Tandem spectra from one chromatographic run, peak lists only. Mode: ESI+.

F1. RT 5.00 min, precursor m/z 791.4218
[104.0587,9.5]  [173.0937,9.0]  [184.0772,10.8]  [239.1542,9.6]  [274.1956,9.2]  [315.1814,9.9]  [533.9849,9.0]  [604.5388,20.5]  [605.5474,100.0]  [606.5520,41.6]
[607.5511,8.8]  [626.3292,12.2]  [662.8625,9.2]  [740.1987,8.9]  [782.8707,10.4]  [789.4164,8.7]  [789.7465,9.1]  [791.4197,46.9]

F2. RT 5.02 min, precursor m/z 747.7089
[201.1222,14.8]  [202.0928,12.0]  [218.0957,10.7]  [229.0632,19.3]  [246.0902,24.4]  [333.1257,17.9]  [462.1797,12.3]  [463.1725,8.0]  [522.2936,13.4]  [605.5466,9.0]
[606.5530,8.9]  [703.3693,9.5]  [729.3939,8.3]  [741.3796,13.3]  [741.6932,13.9]  [742.0314,17.2]  [745.3668,9.2]  [747.7037,100.0]

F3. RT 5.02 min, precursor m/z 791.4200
[129.1065,15.1]  [143.0973,8.4]  [180.1004,8.8]  [184.0701,18.3]  [222.1418,9.8]  [469.2459,9.1]  [499.7771,8.5]  [525.7646,8.9]  [530.2864,8.7]  [605.5433,100.0]
[606.5498,15.7]  [606.5780,22.0]  [606.6272,8.9]  [607.5807,8.5]  [653.6899,9.3]  [660.8298,8.6]  [676.7081,8.4]  [761.9240,26.5]

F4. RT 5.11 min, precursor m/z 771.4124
[86.1022,2.7]  [115.0865,2.3]  [194.0229,2.9]  [215.1519,2.4]  [327.9296,2.5]  [496.7149,2.4]  [557.2914,2.3]  [574.2850,2.4]  [628.5273,2.7]  [664.7216,2.5]
[676.4176,2.6]  [682.4003,2.6]  [691.7014,3.2]  [738.4017,3.0]  [758.2443,2.3]  [768.0168,2.3]  [768.6274,2.9]  [771.4108,100.0]

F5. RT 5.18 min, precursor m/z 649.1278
[129.0729,19.7]  [136.0797,15.8]  [158.9889,11.8]  [201.1167,18.8]  [203.1034,12.6]  [229.1081,10.7]  [275.0375,100.0]  [277.0364,34.2]  [278.0437,30.1]  [306.0860,15.0]
[337.6738,11.0]  [410.9520,9.4]  [430.1982,9.8]  [430.8120,9.0]  [458.8980,8.6]  [534.8009,9.5]  [605.3640,10.5]  [628.2964,10.0]

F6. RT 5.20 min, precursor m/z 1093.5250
[237.1010,6.0]  [261.1067,5.6]  [499.2596,7.6]  [586.3447,6.6]  [605.5488,8.8]  [667.8636,6.0]  [689.3304,7.5]  [761.3339,5.7]  [905.9662,6.6]  [932.4224,8.3]
[938.8060,7.8]  [967.8414,6.5]  [1053.2020,6.1]  [1066.5438,5.9]  [1078.4086,9.2]  [1090.5828,6.2]  [1091.5734,5.8]  [1093.5287,100.0]

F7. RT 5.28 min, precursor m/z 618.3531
[124.0891,54.8]  [137.0849,50.2]  [158.0410,52.3]  [159.1298,56.3]  [185.1310,57.4]  [231.1700,100.0]  [249.1323,63.4]  [254.1661,63.4]  [268.2231,51.3]  [275.0345,84.8]
[286.9890,49.2]  [311.0497,53.3]  [501.2326,49.8]  [502.4969,56.3]  [503.4742,75.6]  [519.2241,62.5]  [526.9062,55.9]  [529.6984,50.2]

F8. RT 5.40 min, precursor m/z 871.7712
[166.0896,4.9]  [175.0910,17.2]  [203.0862,8.1]  [260.1080,11.0]  [302.1550,5.4]  [345.1953,20.9]  [347.1959,6.4]  [373.1913,34.9]  [374.1942,5.6]  [428.2348,4.4]
[476.2378,4.6]  [504.2277,6.0]  [618.2665,5.9]  [703.3889,3.9]  [804.4373,3.8]  [805.0823,5.6]  [865.4315,4.9]  [871.7700,100.0]

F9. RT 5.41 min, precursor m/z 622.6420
[143.0867,25.9]  [144.0819,23.5]  [169.0964,15.5]  [171.0796,37.9]  [172.1056,16.9]  [188.1043,100.0]  [263.1316,15.6]  [379.1819,16.3]  [411.1526,19.2]  [414.9266,17.1]
[480.9430,18.8]  [517.3220,17.1]  [532.5148,19.8]  [549.9355,46.6]  [550.2769,35.5]  [550.6022,38.2]  [592.9404,15.8]  [616.3029,78.3]

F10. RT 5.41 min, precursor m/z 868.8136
[127.0925,51.5]  [171.1160,31.9]  [175.0895,87.2]  [177.0818,39.3]  [203.0878,28.8]  [260.1056,53.7]  [345.1946,100.0]  [346.2001,37.0]  [373.1890,71.6]  [375.1879,33.3]
[522.8207,40.8]  [704.3842,96.9]  [775.4273,34.6]  [785.0653,28.1]  [804.4011,66.9]  [805.4160,47.2]  [851.4790,34.8]  [865.7881,38.8]

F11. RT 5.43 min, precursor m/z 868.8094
[143.1230,30.6]  [203.0869,22.3]  [345.1924,26.1]  [373.1914,100.0]  [374.1804,25.2]  [504.2283,28.7]  [506.2465,20.1]  [606.5433,21.4]  [695.7903,22.6]  [703.3734,21.7]
[704.3878,45.5]  [799.4753,20.4]  [804.0551,22.3]  [804.7605,19.5]  [865.4147,36.0]  [865.7999,22.5]  [866.0955,29.0]  [866.4444,34.8]

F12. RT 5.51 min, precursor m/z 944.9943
[240.0930,16.9]  [247.1232,15.4]  [306.2604,17.2]  [309.1289,13.0]  [383.1735,15.4]  [427.1877,15.4]  [590.2308,15.9]  [600.0261,24.0]  [712.3997,16.2]  [718.5173,13.2]
[736.8994,14.7]  [850.8638,14.5]  [857.0566,14.4]  [862.9070,16.9]  [891.1805,13.8]  [899.5927,17.1]  [937.4994,17.6]  [945.0059,100.0]

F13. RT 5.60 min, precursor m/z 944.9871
[174.0402,22.6]  [266.1126,16.7]  [279.1258,27.2]  [599.9888,17.4]  [632.7692,26.1]  [657.9272,19.2]  [666.3287,23.8]  [707.9385,21.5]  [728.2908,17.9]  [805.3557,16.5]
[810.5288,20.8]  [934.9642,19.9]  [935.7090,17.4]  [941.7536,23.3]  [942.7881,20.8]  [943.0513,18.1]  [943.2651,18.8]  [944.9995,100.0]

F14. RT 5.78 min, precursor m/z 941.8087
[136.0779,100.0]  [253.1219,95.2]  [314.2130,96.0]  [386.9786,71.2]  [577.3250,84.0]  [586.3286,82.4]  [647.3828,88.0]  [665.3842,80.0]  [760.4059,96.8]  [838.3801,74.4]
[842.6917,78.4]  [846.2928,83.2]  [864.4785,74.4]  [866.6786,71.2]  [887.9044,96.8]  [888.4681,93.6]  [913.4614,69.6]  [923.9219,86.4]

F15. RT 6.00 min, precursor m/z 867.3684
[339.2856,4.0]  [453.1675,100.0]  [454.1682,23.1]  [455.1732,7.4]  [605.5538,11.2]  [606.5416,4.2]  [632.1571,4.4]  [741.3707,4.3]  [741.6624,4.4]

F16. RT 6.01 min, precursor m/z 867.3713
[437.1904,12.4]  [453.1653,100.0]  [454.1689,34.1]  [455.1709,7.1]  [455.2186,6.8]  [605.5503,8.3]  [606.5722,8.2]

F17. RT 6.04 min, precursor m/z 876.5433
[203.1165,5.9]  [300.2960,9.4]  [301.2946,5.2]  [350.1274,4.9]  [437.1857,29.5]  [438.1947,9.0]  [444.3365,8.7]  [461.3124,4.9]  [462.3406,100.0]  [463.3465,26.3]
[574.3175,5.1]  [603.5270,5.6]  [617.8721,5.3]  [733.7178,6.8]  [761.7456,5.3]  [767.3123,6.3]  [771.0815,5.4]  [854.7310,5.9]

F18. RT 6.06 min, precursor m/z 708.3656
[120.0802,8.8]  [143.0840,14.2]  [171.0768,11.3]  [184.0717,16.5]  [195.0273,17.1]  [211.2057,15.0]  [219.1369,9.0]  [229.1224,9.7]  [268.2248,14.3]  [277.0366,33.2]
[324.0653,9.0]  [437.1913,100.0]  [438.2057,23.2]  [438.2994,10.7]  [439.1956,11.3]  [441.1444,15.6]  [563.5457,10.4]  [672.3360,10.2]

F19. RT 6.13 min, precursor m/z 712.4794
[280.2620,100.0]  [281.2662,27.1]  [298.2745,17.8]  [437.1969,5.6]

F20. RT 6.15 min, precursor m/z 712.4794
[136.0758,4.5]  [209.1878,5.5]  [250.2497,7.1]  [280.2623,100.0]  [281.2664,26.3]  [282.2785,5.6]  [299.2751,11.3]  [302.1378,4.4]  [437.1964,7.8]  [446.2396,4.9]

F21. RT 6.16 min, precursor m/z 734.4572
[129.1100,7.3]  [184.0742,27.9]  [186.0961,6.6]  [219.1312,9.7]  [280.2631,22.6]  [327.1316,6.7]  [358.1905,6.6]  [368.0725,7.0]  [394.1813,7.4]  [434.1559,6.9]
[437.1928,100.0]  [438.1917,17.3]  [439.1974,7.4]  [502.6057,6.5]  [587.0179,8.1]  [592.5858,8.2]  [601.1966,8.0]  [613.0117,6.5]

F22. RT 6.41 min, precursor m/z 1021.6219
[184.0742,38.4]  [361.2676,4.5]  [502.3256,7.0]  [520.3374,100.0]  [521.3422,36.7]  [522.3405,4.8]  [524.2686,14.2]  [542.3251,10.7]  [543.3254,8.1]  [548.2842,5.9]

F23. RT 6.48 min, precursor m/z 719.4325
[183.0757,15.9]  [184.0744,100.0]  [185.0819,11.5]  [200.1010,42.4]  [253.1197,12.6]  [268.2361,23.0]  [276.1562,11.2]  [302.1558,12.4]  [339.2607,37.2]  [346.1354,18.1]
[355.1932,13.7]  [356.2915,59.0]  [467.3245,34.1]  [468.3269,24.8]  [473.2067,11.4]  [577.5206,19.8]  [578.5190,12.1]  [614.3861,14.7]

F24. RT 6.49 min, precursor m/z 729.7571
[184.0732,25.7]  [227.1788,15.3]  [337.2720,47.6]  [338.2814,17.2]  [339.2921,100.0]  [340.2924,18.9]  [362.2764,13.0]  [383.2849,9.9]  [392.2958,22.1]  [393.2954,11.6]
[533.0681,9.4]  [586.5276,15.4]  [587.5450,19.9]  [588.5312,8.5]  [591.5652,24.9]  [592.5528,9.4]  [642.6647,9.9]  [691.1325,14.4]

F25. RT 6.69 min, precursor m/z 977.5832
[230.0754,4.4]  [313.2711,43.3]  [314.2492,4.2]  [314.2833,4.9]  [339.2862,23.6]  [340.2907,8.4]  [355.2088,6.2]  [394.2310,4.3]  [436.2824,17.7]  [454.2907,100.0]
[455.2906,26.0]  [496.3422,9.9]  [497.3473,7.6]  [524.2922,4.8]  [621.8416,5.0]  [693.3406,4.4]  [839.4876,4.6]

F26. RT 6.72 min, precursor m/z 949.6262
[104.1085,7.2]  [184.0702,6.7]  [496.3388,100.0]  [497.3446,27.3]  [518.3215,22.4]  [519.3271,5.5]

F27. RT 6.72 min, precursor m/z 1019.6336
[496.3385,100.0]  [497.3413,22.0]  [498.3455,6.2]  [518.3211,14.2]  [519.3237,4.1]  [520.3287,4.3]

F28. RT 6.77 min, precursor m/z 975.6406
[104.1111,6.2]  [184.0742,6.4]  [478.3253,4.3]  [496.3393,100.0]  [496.4024,4.7]  [497.3385,29.9]  [498.3427,8.6]  [518.3290,4.2]  [522.3532,14.6]  [523.3505,7.3]
[544.3323,17.3]

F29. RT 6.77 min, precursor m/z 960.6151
[308.2933,4.6]  [339.2888,100.0]  [340.2944,27.3]  [480.3085,27.0]  [481.3099,6.9]  [544.3339,8.3]  [545.3370,8.1]

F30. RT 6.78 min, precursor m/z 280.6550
[104.1103,11.5]  [112.9930,26.1]  [125.0013,70.8]  [125.0260,11.3]  [131.0053,15.4]  [136.9348,21.9]  [149.0164,10.1]  [162.9463,9.7]  [172.9553,37.2]  [184.0732,100.0]
[190.9616,60.6]  [192.9570,8.8]  [210.9675,11.2]  [216.9808,23.4]  [228.9825,12.2]  [240.1015,43.2]  [246.9876,11.2]  [258.0389,10.2]

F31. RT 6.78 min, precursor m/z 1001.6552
[184.0753,44.6]  [480.3038,4.5]  [522.3535,100.0]  [523.3592,31.2]  [524.3638,5.1]  [544.3409,6.5]

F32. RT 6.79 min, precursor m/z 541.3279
[146.9852,40.0]  [164.9924,4.4]  [240.1005,12.8]  [339.2890,51.0]  [340.2857,6.3]  [372.1787,4.2]  [475.2109,4.6]  [485.2610,100.0]  [486.2664,10.5]  [512.2773,4.2]
[541.3256,5.3]

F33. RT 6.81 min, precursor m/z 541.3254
[146.9838,36.5]  [157.0890,5.4]  [184.0723,20.4]  [194.9713,5.0]  [237.1035,5.3]  [247.2312,5.2]  [254.9853,5.8]  [289.0623,5.6]  [339.2866,42.5]  [340.2886,6.5]
[345.2658,5.3]  [361.2707,6.9]  [374.7068,6.6]  [484.2708,7.8]  [485.2593,100.0]  [523.3513,6.5]  [523.5270,5.5]  [541.3309,9.1]

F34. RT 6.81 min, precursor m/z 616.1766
[147.0471,9.1]  [186.0799,9.3]  [245.8285,9.2]  [252.2717,10.0]  [264.2666,18.9]  [284.3017,13.8]  [285.2914,11.1]  [297.1393,8.8]  [302.3021,10.8]  [325.0789,7.6]
[337.1047,9.2]  [367.1418,8.6]  [533.2238,7.8]  [555.1718,8.3]  [557.1642,51.2]  [558.1806,7.9]  [614.1782,10.5]  [616.1740,100.0]

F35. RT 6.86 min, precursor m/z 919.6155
[104.1114,6.3]  [339.2912,10.1]  [340.2928,9.0]  [438.2965,15.8]  [440.3170,4.4]  [462.2950,5.4]  [480.3036,23.7]  [481.3132,6.1]  [482.3587,100.0]  [483.3631,26.3]
[504.3384,6.4]

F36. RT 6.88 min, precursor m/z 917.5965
[104.1099,5.7]  [339.2882,22.1]  [340.2904,7.9]  [420.2828,4.0]  [438.2950,20.1]  [462.2950,9.3]  [480.3066,34.0]  [481.3084,7.0]  [482.3581,100.0]  [483.3618,17.0]

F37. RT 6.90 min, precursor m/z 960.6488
[104.1087,4.3]  [184.0739,10.2]  [480.3398,10.7]  [482.3560,10.9]  [522.3533,100.0]  [523.3563,27.5]  [524.3580,4.8]

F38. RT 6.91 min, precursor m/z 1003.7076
[104.1111,22.0]  [105.1166,5.1]  [184.0747,14.7]  [204.0849,5.5]  [471.2200,5.8]  [480.3395,48.4]  [481.3495,14.1]  [482.3566,51.1]  [483.3656,17.7]  [502.3155,7.3]
[504.3476,14.3]  [522.3528,100.0]  [523.3582,40.0]  [524.3665,11.5]  [544.3410,13.8]  [545.3401,6.3]  [1001.6977,32.3]  [1003.7054,11.0]

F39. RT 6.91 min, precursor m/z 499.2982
[86.0985,16.7]  [104.1099,27.7]  [157.1086,8.5]  [184.0750,45.3]  [254.1106,8.1]  [266.2796,21.0]  [266.3175,9.3]  [290.1599,9.7]  [325.2640,9.1]  [361.2684,20.6]
[387.1974,9.9]  [433.2071,9.3]  [443.2546,100.0]  [459.2421,25.5]  [460.2617,10.2]  [475.2158,14.4]  [476.2354,11.0]  [499.3040,12.6]

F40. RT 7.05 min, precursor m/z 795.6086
[184.0743,100.0]  [185.0760,7.8]  [339.2933,4.5]  [606.5516,17.6]  [607.5560,6.5]  [795.6116,6.3]

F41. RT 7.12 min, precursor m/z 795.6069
[184.0737,100.0]  [185.0809,5.0]  [605.5504,4.8]  [606.5499,15.5]  [607.5643,10.7]

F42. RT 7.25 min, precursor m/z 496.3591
[97.1038,8.0]  [104.1102,18.5]  [127.0327,11.7]  [128.0409,7.5]  [184.0750,100.0]  [185.0952,11.9]  [322.3131,15.0]  [331.3070,10.8]  [353.3045,51.5]  [354.3097,17.8]
[365.3018,10.0]  [393.2924,21.2]  [394.2921,21.8]  [409.2818,21.1]  [452.3665,26.2]  [453.3768,12.4]  [479.2367,7.4]  [494.3606,11.6]

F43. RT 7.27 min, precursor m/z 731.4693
[86.0991,9.8]  [184.0738,96.1]  [268.2275,32.1]  [307.2979,17.5]  [337.2734,32.9]  [339.2877,100.0]  [340.2926,14.9]  [382.2684,67.4]  [383.2726,8.2]  [390.2776,10.0]
[392.2911,15.1]  [450.3308,9.6]  [467.3645,18.3]  [495.3584,19.8]  [587.5345,12.2]  [589.5464,11.2]  [591.5641,30.3]  [592.5709,15.7]

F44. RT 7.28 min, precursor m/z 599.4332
[97.1079,8.3]  [155.0160,7.7]  [169.1414,8.3]  [174.1299,7.9]  [219.1329,31.7]  [226.1651,8.5]  [229.1224,7.8]  [268.3015,20.2]  [279.1120,7.7]  [286.3093,12.0]
[314.2497,7.9]  [317.0657,9.6]  [341.3020,100.0]  [341.3988,10.8]  [342.3090,32.0]  [422.3346,8.1]  [461.2177,8.4]  [582.4211,8.1]

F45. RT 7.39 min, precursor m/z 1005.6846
[184.0737,6.3]  [341.3004,4.3]  [482.3213,10.5]  [524.3690,100.0]  [525.3719,27.7]  [526.3795,5.3]

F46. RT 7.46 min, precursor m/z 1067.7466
[261.1251,5.6]  [270.1835,10.1]  [366.1399,8.9]  [522.4172,7.4]  [526.3795,7.0]  [573.3980,5.6]  [605.5450,6.8]  [608.4626,6.3]  [609.4329,9.7]  [771.6291,5.6]
[811.5677,7.0]  [835.6033,6.4]  [835.6414,7.1]  [840.5245,5.6]  [948.6862,13.4]  [949.6838,8.5]  [1049.6984,6.0]  [1067.7421,100.0]

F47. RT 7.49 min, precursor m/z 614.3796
[85.0323,8.3]  [126.0561,8.7]  [138.0576,100.0]  [168.0655,57.4]  [186.0777,34.0]  [204.0877,48.4]  [252.2677,20.9]  [264.2680,87.9]  [265.2740,20.8]  [366.1369,15.8]
[482.3469,8.3]  [490.4903,11.0]  [502.4977,16.4]  [503.4958,10.4]  [504.5023,24.5]  [520.5042,53.3]  [521.5107,31.8]  [522.5103,12.4]

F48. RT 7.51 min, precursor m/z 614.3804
[126.0568,16.6]  [138.0558,100.0]  [144.0687,10.9]  [168.0642,73.8]  [169.0651,11.2]  [186.0764,49.4]  [204.0898,28.1]  [205.0952,13.9]  [252.2711,11.8]  [264.2681,75.5]
[265.2733,42.2]  [282.2788,15.5]  [366.1379,67.3]  [367.1397,13.1]  [490.5117,14.2]  [502.4977,32.3]  [520.5026,99.6]  [521.5209,16.2]

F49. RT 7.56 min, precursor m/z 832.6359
[104.1098,5.5]  [184.0742,47.1]  [361.2751,5.9]  [473.2981,27.5]  [532.3720,100.0]  [533.3750,27.8]

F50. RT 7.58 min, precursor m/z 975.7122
[508.3738,14.2]  [509.3776,4.6]  [510.2914,5.1]  [510.3886,100.0]  [511.3932,23.3]

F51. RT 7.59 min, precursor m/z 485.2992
[146.0000,4.1]  [176.9933,15.5]  [228.9774,6.7]  [294.3162,7.9]  [308.9455,5.6]  [312.3303,4.5]  [341.3018,7.4]  [427.2569,9.3]  [445.2664,100.0]  [466.3240,6.3]

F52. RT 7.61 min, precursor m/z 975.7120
[86.1061,5.0]  [104.1107,10.5]  [466.3310,4.3]  [508.3750,52.3]  [509.3775,17.9]  [510.3879,100.0]  [511.3989,18.4]  [512.3998,5.1]  [530.3610,4.9]

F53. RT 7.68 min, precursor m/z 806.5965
[109.1045,4.9]  [133.1048,6.0]  [146.9853,10.4]  [184.0742,100.0]  [185.0751,8.7]  [337.2756,5.2]  [339.2809,4.9]  [361.2696,13.5]  [362.2688,8.9]  [387.3020,5.4]
[446.3336,7.1]  [603.5359,7.1]  [605.5435,6.8]  [619.5216,4.6]  [621.4819,5.2]  [625.5192,6.4]  [667.6028,5.9]  [749.4988,9.4]

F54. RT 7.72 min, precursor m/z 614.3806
[126.0557,11.8]  [138.0572,89.6]  [139.0625,7.5]  [144.0654,8.7]  [168.0666,52.3]  [186.0766,26.2]  [204.0891,46.9]  [205.0932,7.8]  [252.2638,8.8]  [264.2678,100.0]
[265.2721,16.9]  [366.1381,24.4]  [367.1432,6.8]  [502.4958,24.0]  [503.4970,8.8]  [505.5111,8.4]  [520.5051,53.8]  [521.5122,21.9]

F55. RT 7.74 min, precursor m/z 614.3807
[126.0564,7.8]  [138.0573,81.6]  [139.0605,9.2]  [144.0661,10.9]  [168.0666,39.5]  [186.0794,17.1]  [204.0863,40.1]  [252.2702,9.6]  [264.2686,100.0]  [265.2712,15.7]
[282.2755,10.6]  [366.1372,19.7]  [367.1352,5.6]  [490.4950,6.4]  [502.4991,13.1]  [503.4970,6.7]  [520.5049,53.1]  [521.5088,20.8]

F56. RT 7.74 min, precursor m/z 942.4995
[274.0965,12.3]  [292.0991,20.0]  [341.1498,9.6]  [366.1371,100.0]  [367.1288,13.6]  [518.5006,12.6]  [520.4953,10.6]  [521.5143,12.9]  [657.2467,37.7]  [658.2274,29.4]
[682.5380,9.3]  [711.5482,10.7]  [734.0876,10.6]  [844.6196,15.6]  [938.5174,12.7]  [939.0327,14.7]  [939.5513,18.2]  [940.5364,18.4]

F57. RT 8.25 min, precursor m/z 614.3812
[126.0555,6.4]  [138.0572,100.0]  [139.0577,9.0]  [144.0672,5.3]  [168.0665,88.4]  [186.0748,28.0]  [204.0866,68.1]  [205.0887,5.8]  [252.2639,6.3]  [264.2686,76.5]
[265.2691,25.6]  [282.2785,24.7]  [366.1392,31.4]  [367.1385,9.2]  [502.4945,26.4]  [503.5044,11.3]  [520.5067,83.1]  [521.5105,28.0]

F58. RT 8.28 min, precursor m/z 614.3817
[104.1096,6.6]  [126.0609,5.0]  [138.0572,61.0]  [144.0652,15.0]  [168.0671,59.2]  [186.0776,37.9]  [204.0868,33.3]  [205.0904,5.6]  [264.2687,100.0]  [265.2706,24.4]
[282.2799,10.9]  [366.1369,32.9]  [502.4995,23.3]  [503.4991,12.2]  [504.5140,8.1]  [520.5076,55.9]  [521.5126,26.7]  [522.5113,4.9]

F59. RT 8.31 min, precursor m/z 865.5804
[111.1220,9.7]  [121.1084,9.3]  [175.1139,7.9]  [181.1393,8.2]  [184.0747,50.3]  [267.2720,12.3]  [341.2106,8.0]  [384.2233,7.8]  [389.3057,10.2]  [520.5081,15.5]
[580.2888,8.2]  [603.5244,33.2]  [603.6071,7.9]  [604.5389,25.9]  [605.5482,100.0]  [606.5546,33.8]  [607.5541,13.1]  [862.6246,8.8]

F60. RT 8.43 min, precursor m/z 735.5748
[184.0748,100.0]  [185.0780,7.5]  [379.2812,85.5]  [380.2840,15.2]  [591.5662,4.3]  [592.5672,5.0]

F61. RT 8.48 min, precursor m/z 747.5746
[184.0743,100.0]  [185.0777,5.4]  [361.2730,9.5]  [385.2726,6.9]  [603.5316,10.2]  [604.5357,6.2]  [605.5483,43.5]  [606.5514,18.7]

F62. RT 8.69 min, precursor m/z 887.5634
[109.1024,7.1]  [119.0970,7.2]  [184.0757,100.0]  [185.0788,19.4]  [283.0223,22.9]  [287.2397,10.2]  [288.6900,7.4]  [341.2998,37.7]  [342.3138,9.2]  [605.5491,8.5]
[627.5336,85.3]  [628.5452,37.1]  [629.5480,59.4]  [630.5469,17.3]  [631.5590,10.9]  [885.5581,11.0]  [885.7202,8.2]  [887.5548,7.4]

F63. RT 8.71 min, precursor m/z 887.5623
[143.0943,7.4]  [173.0971,7.8]  [184.0771,71.0]  [185.0772,6.9]  [203.1791,14.8]  [283.0170,13.7]  [286.0059,8.1]  [341.3017,45.0]  [342.3025,9.1]  [627.5311,100.0]
[628.5328,27.2]  [629.5472,55.0]  [630.5582,25.0]  [789.6018,6.8]  [884.6334,7.1]  [884.7428,12.9]  [885.7465,7.4]  [887.5736,11.1]

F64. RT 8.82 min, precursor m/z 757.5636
[184.0742,100.0]  [185.0783,4.7]  [339.2892,6.1]  [361.2705,4.4]  [362.2787,4.3]  [613.5536,8.8]  [614.5568,5.6]  [615.5652,4.6]  [757.5605,7.3]

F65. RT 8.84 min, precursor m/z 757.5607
[184.0745,100.0]  [362.2758,5.7]  [613.5539,7.0]  [757.5580,4.2]

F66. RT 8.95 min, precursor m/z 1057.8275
[666.4789,11.1]  [667.4748,4.8]  [725.5553,100.0]  [726.5568,53.0]  [727.5650,7.7]

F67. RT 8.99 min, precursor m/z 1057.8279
[129.0890,5.4]  [184.0752,7.0]  [253.1410,4.3]  [496.3606,10.2]  [589.8472,4.2]  [621.3499,5.3]  [666.4800,14.8]  [715.5407,4.2]  [725.5536,100.0]  [725.7692,5.3]
[726.5589,42.8]  [727.5741,14.4]  [746.6205,4.5]  [755.5273,6.4]  [770.5887,7.2]  [771.5934,5.0]  [1011.5906,5.6]

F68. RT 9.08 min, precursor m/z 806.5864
[146.9826,11.4]  [184.0739,100.0]  [185.0769,4.3]  [361.2737,8.1]  [625.5138,8.2]  [749.5084,11.3]  [750.5110,4.1]  [751.5176,5.7]

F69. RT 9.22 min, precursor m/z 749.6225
[184.0743,100.0]  [185.0782,13.1]  [307.2986,4.1]  [361.2727,29.2]  [392.2919,5.3]  [605.5493,27.6]  [606.5524,17.7]  [607.5536,4.3]  [611.5377,8.3]  [746.6056,4.5]

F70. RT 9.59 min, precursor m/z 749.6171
[184.0743,100.0]  [185.0772,16.6]  [186.0798,5.0]  [361.2727,22.9]  [392.2908,4.5]  [605.5488,16.2]  [606.5521,10.9]  [611.5374,7.8]  [745.5903,4.6]  [746.5928,6.4]

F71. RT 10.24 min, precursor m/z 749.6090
[184.0744,100.0]  [185.0765,18.4]  [361.2736,25.4]  [362.2749,6.3]  [392.2895,6.3]  [605.5500,28.8]  [606.5527,16.1]  [607.5551,5.2]  [611.5380,7.9]

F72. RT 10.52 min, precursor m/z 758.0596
[184.0743,100.0]  [185.0776,4.2]

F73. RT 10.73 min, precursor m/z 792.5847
[184.0737,100.0]  [185.0774,8.1]  [735.5295,10.6]  [792.5849,6.0]

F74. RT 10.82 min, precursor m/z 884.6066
[86.0996,3.8]  [184.0743,30.1]  [264.2738,2.9]  [546.5099,3.5]  [821.6192,2.2]  [881.7105,2.6]  [882.7668,2.9]  [884.6082,100.0]

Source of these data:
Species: Homo sapiens
MS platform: maXis
Material: sputum
Clinical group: cystic fibrosis
Method: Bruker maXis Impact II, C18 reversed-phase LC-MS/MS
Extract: ethyl acetate and methanol
Project: Longitudinal CF Sputum Samples
